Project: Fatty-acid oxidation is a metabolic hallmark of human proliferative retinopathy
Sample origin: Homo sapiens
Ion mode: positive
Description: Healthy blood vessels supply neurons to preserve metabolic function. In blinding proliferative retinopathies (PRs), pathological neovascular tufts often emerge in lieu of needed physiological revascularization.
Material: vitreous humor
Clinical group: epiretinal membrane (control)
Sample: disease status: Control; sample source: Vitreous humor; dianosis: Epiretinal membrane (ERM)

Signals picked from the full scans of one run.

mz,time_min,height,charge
437.374,2.58,1.0e5,-
163.042,2.59,2.1e5,-
173.117,2.60,3.7e5,1
184.133,2.61,2.5e5,-
182.962,2.61,1.3e5,-
354.015,2.62,2.3e5,-
371.022,2.63,5.3e5,1
181.053,2.63,4.8e5,-
366.067,2.63,3.7e5,1
540.083,2.63,1.9e5,-
547.054,2.63,1.8e5,-
388.048,2.63,1.2e5,-
240.159,2.63,8.7e4,-
375.042,2.64,2.4e5,-
427.965,2.64,1.0e5,-
423.970,2.64,9.3e4,-
311.016,2.64,8.3e4,-
185.030,2.64,8.1e4,-
85.076,2.65,4.6e5,-
81.045,2.65,2.1e5,-
270.977,2.65,1.9e5,-
146.045,2.65,1.6e5,-
378.015,2.65,1.1e5,-
144.982,2.66,1.3e6,-
312.988,2.66,2.1e5,-
219.174,2.66,1.8e5,-
578.021,2.66,8.6e4,1
174.040,2.67,1.3e6,-
113.023,2.67,5.2e5,-
111.008,2.67,1.6e5,-
406.991,2.67,1.2e5,-
105.033,2.67,9.5e4,-
391.048,2.67,8.8e4,-
330.999,2.67,8.4e4,-
313.012,2.67,1.4e6,1
110.071,2.67,2.0e5,-
122.071,2.67,1.0e5,-
99.055,2.67,9.5e4,-
112.087,2.67,8.9e4,-
180.065,2.67,8.9e4,-
